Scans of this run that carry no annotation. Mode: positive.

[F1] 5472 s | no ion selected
strong (>30%): 604.60 760.20 1074.40 1094.60 1124.50
medium (5-30%): 458.60 481.10 508.00 592.75 604.40 605.60 646.20 806.50 862.00 929.20 985.00 1047.90 1050.30 1175.40

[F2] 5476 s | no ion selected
strong (>30%): 480.50 521.30 554.80 592.50 592.90 593.70 593.90 604.45 604.70 605.30 733.10 762.00 785.70 856.00 866.20 1020.80 1023.40 1032.60 1035.40 1047.00 1077.20 1092.90

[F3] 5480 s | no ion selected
strong (>30%): 456.70 485.00 488.30 512.60 578.90 593.10 604.60 605.10 606.80 703.90 760.10 813.40 923.00 1050.10 1050.30 1070.40 1077.30 1118.30 1177.50

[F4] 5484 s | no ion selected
strong (>30%): 592.70 594.30 604.00 604.20 604.63 604.90 605.20 607.70 721.50 743.10 744.40 761.20 787.10 872.90 900.20 996.90 1110.70 1136.10

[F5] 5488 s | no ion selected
strong (>30%): 493.50 592.60 604.40 604.90 605.80 606.20 634.70 693.20 718.00 721.20 752.70 761.40 762.20 1035.10 1083.20 1094.40 1192.80

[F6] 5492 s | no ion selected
strong (>30%): 437.50 454.80 455.80 480.60 549.30 592.50 593.30 604.20 605.40 647.80 712.90 731.70 760.90 804.70 852.90 899.30 956.30 996.10 1078.90

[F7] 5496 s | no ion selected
strong (>30%): 428.60 531.70 563.20 592.30 592.80 594.80 603.90 604.40 604.67 605.00 866.40 968.80 979.50 981.60 1007.40 1032.90 1036.80 1114.90

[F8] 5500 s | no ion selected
strong (>30%): 481.00 566.40 572.80 592.40 592.60 592.90 604.30 604.80 620.80 643.80 648.70 668.10 787.10 955.80 1046.70 1126.90 1148.10 1157.30 1177.20

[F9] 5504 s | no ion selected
strong (>30%): 482.20 592.70 604.50 749.30
medium (5-30%): 592.10 593.90 603.60 604.25 604.80 605.30 605.60 733.90 787.10 821.40 837.80 1020.40 1094.60 1119.80 1146.40 1166.10

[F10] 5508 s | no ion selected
strong (>30%): 481.70 509.00 592.50 593.20 604.45 604.85 605.10 644.30 647.30 694.60 746.50 764.00 938.10 962.80 1047.70 1069.10 1083.00 1093.80 1105.70 1115.50 1140.90

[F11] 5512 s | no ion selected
strong (>30%): 604.20 604.53
medium (5-30%): 462.60 484.80 574.10 587.50 589.00 592.50 592.80 593.20 599.50 605.00 605.40 606.70 648.40 704.90 822.00 848.80 1056.70 1068.90 1093.00 1131.50

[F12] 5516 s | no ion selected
strong (>30%): 494.60 572.90 592.45 604.20 604.50 604.70 604.90 605.10 605.40 605.80 614.40 636.30 672.00 704.50 734.70 746.80 760.30 774.70 814.70 822.90 1142.40 1143.00

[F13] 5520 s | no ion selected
strong (>30%): 403.40 445.70 480.50 481.60 519.00 535.80 539.70 554.80 572.80 592.65 592.90 604.25 604.60 605.00 605.90 638.40 648.10 704.20 706.50 732.30 816.30 1030.70

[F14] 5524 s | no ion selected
strong (>30%): 434.80 449.80 469.80 592.80 593.25 604.20 604.70 606.70 618.30 646.80 667.40 708.30 747.20 760.00 794.20 816.30 836.00 893.70 929.90 1003.00 1047.80

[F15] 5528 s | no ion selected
strong (>30%): 482.10 484.90 592.50 593.35 602.40 604.10 604.90 605.10 608.40 615.40 629.20 688.70 732.50 758.20 786.90 861.10 865.40 929.00 1076.60

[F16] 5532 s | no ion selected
strong (>30%): 454.40 573.60 592.30 592.70 593.80 594.50 595.80 604.50 604.95 605.90 646.70 703.80 745.00 749.60 816.10 826.80 877.20 901.70 965.90 1047.70 1069.10 1095.70

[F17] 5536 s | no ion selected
strong (>30%): 431.70 448.90 449.50 517.90 592.00 592.70 593.02 604.60 614.90 665.40 702.80 732.90 760.80 771.90 776.40 778.20 885.10 889.70 893.90 928.40 1056.50 1057.30

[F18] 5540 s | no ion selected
strong (>30%): 459.50 480.20 480.70 508.70 514.30 547.60 554.70 564.20 572.60 592.60 592.90 604.10 604.80 605.20 745.80 783.80 788.80 813.90 875.90 892.40 931.10 1091.60

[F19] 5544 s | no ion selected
strong (>30%): 480.30 564.20 592.40 593.40 593.60 594.10 599.70 604.70 605.30 734.00 790.80 929.90 942.60 957.10 991.40 1002.10 1075.80 1092.80 1141.40 1173.60

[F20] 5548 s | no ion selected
strong (>30%): 411.50 454.10 480.70 540.30 566.20 572.60 592.40 592.70 604.40 604.80 605.40 606.60 647.00 647.90 747.00 747.80 761.00 861.30 982.20 992.90 1048.00 1049.40

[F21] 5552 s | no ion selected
strong (>30%): 456.10 464.10 481.30 505.60 507.20 575.00 592.50 592.70 604.20 604.85 605.30 635.80 645.90 649.30 796.80 815.50 828.00 894.70 1021.40 1032.50 1037.40 1173.20

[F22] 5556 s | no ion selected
strong (>30%): 592.70 646.40
medium (5-30%): 424.30 453.40 460.20 571.90 593.10 593.90 594.40 604.20 605.70 665.20 710.80 731.10 788.80 806.80 850.40 873.40 902.50 903.00 1006.30 1115.30

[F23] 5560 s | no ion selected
strong (>30%): 592.60 603.80 604.60 605.10 605.60 618.20 671.10 742.90 762.70 772.60 788.40 789.70 853.90 1023.80 1061.00 1114.40

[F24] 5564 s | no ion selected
strong (>30%): 401.30 594.00 604.35 604.60 606.20 621.40 629.30 679.70 747.30 786.70 808.90 859.10 1078.50 1115.00 1144.10 1150.40

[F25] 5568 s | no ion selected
strong (>30%): 470.30 496.60 564.40 592.10 592.35 592.60 592.90 593.50 604.65 647.60 739.80 759.70 762.00 762.60 894.30 955.90 1055.30 1118.50 1173.10

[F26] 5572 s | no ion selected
strong (>30%): 579.30 604.37 604.60 1047.80 1059.90 1176.40
medium (5-30%): 438.20 507.70 535.70 593.30 604.10 605.00 615.50 620.70 646.70 706.90 785.60 787.80 815.90 896.60 1114.50 1118.40

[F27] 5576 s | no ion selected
strong (>30%): 480.70 489.20 514.70 592.60 604.25 604.70 604.90 605.15 606.60 618.60 646.63 761.70 787.50 810.70 928.80 929.30 1007.10 1039.50 1050.20 1063.20 1094.10 1121.50

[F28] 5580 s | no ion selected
strong (>30%): 425.40 598.90 604.25 604.60 604.80 605.00 606.90 634.10 660.60 744.20 787.40 958.30 1006.40 1078.90 1093.60 1098.00 1178.00

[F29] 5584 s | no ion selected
strong (>30%): 480.30 480.70 592.35 592.70 603.60 604.27 604.50 604.75 697.10 760.50 815.70 965.50 967.30 1023.80

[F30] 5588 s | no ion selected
strong (>30%): 480.60 481.60 500.30 508.20 570.60 572.30 592.70 593.20 604.40 604.60 604.95 605.20 606.30 650.40 734.20 811.10 828.90 906.90 1047.90 1093.20 1146.20 1149.50

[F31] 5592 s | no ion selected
strong (>30%): 481.40 604.25 604.50 605.50 606.70 650.00 758.90 883.80 926.40 1104.30

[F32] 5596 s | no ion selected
strong (>30%): 414.80 464.70 480.00 593.30 593.50 593.80 601.20 604.05 604.30 604.57 605.00 609.80 731.90 747.90 760.30 782.90 808.70 815.00 902.70 904.80 1078.10 1093.10

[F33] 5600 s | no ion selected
strong (>30%): 480.60 481.80 518.30 591.00 592.40 603.80 604.00 604.35 604.80 605.90 606.60 607.80 735.40 788.60 879.60 1004.20 1099.10 1152.20

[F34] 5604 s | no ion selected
strong (>30%): 438.70 481.00 498.80 514.50 535.40 592.40 592.85 593.70 604.20 604.85 605.40 606.60 609.30 638.50 646.70 690.00 760.70 796.60 814.95 816.30 903.50 1049.30

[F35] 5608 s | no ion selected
strong (>30%): 403.60 514.30 592.00 592.60 593.00 604.20 640.90 661.40 719.50 732.70 846.20 937.30 997.20 1004.60 1118.90 1131.90

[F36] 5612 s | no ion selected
strong (>30%): 446.00 452.30 481.20 507.80 510.90 521.10 521.70 592.75 604.64 605.50 606.40 628.80 747.30 788.00 801.00 866.10 903.25 965.70 1029.30 1094.40 1114.80

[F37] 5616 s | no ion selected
strong (>30%): 486.40 562.60 592.90 604.35 604.70 605.25 605.50 618.70 732.10 734.60 736.20 760.60 761.40 838.50 902.40 1036.20 1078.20 1171.10

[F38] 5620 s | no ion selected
strong (>30%): 480.40 485.20 509.30 513.80 564.70 574.70 592.20 592.60 592.80 604.40 604.65 605.00 618.60 635.20 646.70 707.20 789.10 791.00 809.10 860.60 892.00 983.70

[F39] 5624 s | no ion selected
strong (>30%): 409.10 478.50 488.40 564.30 592.90 603.90 604.30 604.75 718.90 734.70 750.30 780.70 806.60 854.00 894.00 928.30 985.80 1050.00 1092.40 1115.40

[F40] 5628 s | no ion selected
strong (>30%): 480.80 485.40 586.60 587.70 593.10 603.70 604.54 604.83 604.97 605.50 620.50 638.80 712.50 786.45 835.70 854.30 894.60 1049.00 1074.40 1142.30

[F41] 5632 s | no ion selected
strong (>30%): 411.80 423.90 451.50 572.50 592.30 592.60 592.95 593.90 604.90 606.90 649.90 653.70 712.50 738.80 746.20 747.00 1020.40 1023.70 1033.40 1093.80

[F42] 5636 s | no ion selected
strong (>30%): 477.20 572.50 572.90 574.50 579.40 585.80 592.30 592.85 604.20 604.45 604.80 605.30 605.70 620.70 716.60 734.80 745.40 773.90 857.40 918.40 928.30 980.70

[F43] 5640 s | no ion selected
strong (>30%): 523.60 541.60 561.50 564.10 565.00 575.10 577.90 592.30 593.70 602.20 604.40 604.60 604.95 619.10 619.50 746.60 761.70 785.60 786.40 790.20 815.40 878.70

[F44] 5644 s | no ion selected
strong (>30%): 452.60 495.10 535.20 565.00 604.30 688.10 756.10 786.90 787.10 787.40 813.80 885.20 1002.60 1047.10 1053.40 1076.10 1094.20 1106.20

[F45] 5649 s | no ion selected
strong (>30%): 434.10 440.00 460.70 593.00 604.60 604.80 605.30 605.90 647.60 674.90 702.20 1065.10 1078.00 1083.00 1090.00 1118.60 1124.40 1172.00

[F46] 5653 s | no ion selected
strong (>30%): 547.80 592.40 593.00 593.80 594.10 604.20 604.85 607.10 732.80 733.00 761.00 786.70 796.30 806.80 816.10 880.10 996.00 1094.20 1094.50

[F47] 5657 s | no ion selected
strong (>30%): 480.90 488.90 592.60 592.90 604.50 604.83 605.90 734.30 746.60 756.60 762.40 787.70 930.70 938.90 991.00 995.20 1022.30 1049.90 1095.40

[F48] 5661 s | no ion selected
strong (>30%): 411.30 425.80 480.90 592.57 604.35 605.20 605.50 606.30 731.60 828.60 969.90 1079.70 1093.65 1196.00

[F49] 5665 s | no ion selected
strong (>30%): 592.90 903.60
medium (5-30%): 477.70 481.00 481.60 522.70 559.80 586.40 604.60 619.20 707.10 760.70 816.10 1068.20 1074.70 1113.20

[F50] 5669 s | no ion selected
strong (>30%): 452.10 462.30 572.60 575.20 592.50 604.10 604.40 606.00 622.50 625.60 733.50 758.20 882.50 902.60 1007.10 1102.40

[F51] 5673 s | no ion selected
strong (>30%): 442.30 443.50 479.80 513.30 560.00 572.30 592.65 592.72 593.00 593.80 604.10 604.80 605.70 646.60 656.60 735.80 753.70 761.60 770.40 791.40 878.70 956.80

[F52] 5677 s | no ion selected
strong (>30%): 463.10 486.20 494.40 507.90 554.90 580.00 592.00 592.85 593.30 604.00 604.30 604.60 604.83 606.10 618.20 625.30 702.90 731.90 734.30 903.20 928.90 954.70

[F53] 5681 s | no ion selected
strong (>30%): 444.70 450.70 585.40 592.30 593.50 604.80 605.30 619.90 662.30 682.80 761.70 786.90 937.00 937.30 973.90 1070.90 1075.85 1093.00

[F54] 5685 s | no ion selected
strong (>30%): 417.50 455.20 480.40 514.60 518.60 592.20 592.77 593.00 604.20 604.40 604.73 605.90 645.30 646.80 661.10 720.50 747.50 783.90 902.50 904.90 1047.40 1127.70

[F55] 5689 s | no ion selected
strong (>30%): 488.70 544.60 590.10 592.53 592.90 603.60 604.35 604.64 605.50 605.70 713.10 732.60 903.00 980.90 1031.70 1079.40 1080.10 1128.00 1141.90 1176.00

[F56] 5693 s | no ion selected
strong (>30%): 439.40 450.50 452.80 454.90 469.00 480.00 496.60 550.00 592.65 592.72 593.20 593.50 604.50 604.80 606.50 626.80 637.70 702.90 789.00 1093.10 1093.40 1106.50

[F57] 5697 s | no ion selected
strong (>30%): 480.10 550.40 578.30 592.80 604.40 604.60 604.90 607.40 641.00 662.60 692.90 762.90 792.60 812.30 1035.20

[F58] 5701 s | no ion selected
strong (>30%): 604.60 704.10
medium (5-30%): 480.50 504.20 518.30 564.30 579.70 592.10 592.40 592.95 604.30 605.90 606.10 650.40 708.00 760.70 767.80 815.40 890.70 897.30 936.90 952.90

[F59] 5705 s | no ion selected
strong (>30%): 480.60 481.30 521.90 536.00 592.40 593.00 594.40 595.90 603.80 604.37 605.05 605.60 614.80 619.40 620.50 648.00 761.70 787.90 807.40 811.50 892.80 904.10

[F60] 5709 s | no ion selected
strong (>30%): 461.80 535.50 586.30 592.40 593.50 594.00 603.90 604.60 646.50 774.10 788.50 841.30 878.80 929.80 1021.30 1117.00 1177.50

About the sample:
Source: Mus musculus
Mass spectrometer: ABI Sciex 4000 QTrap
Material: cultured mouse embryonic fibroblasts
Method: reversed phase, PC detection
Run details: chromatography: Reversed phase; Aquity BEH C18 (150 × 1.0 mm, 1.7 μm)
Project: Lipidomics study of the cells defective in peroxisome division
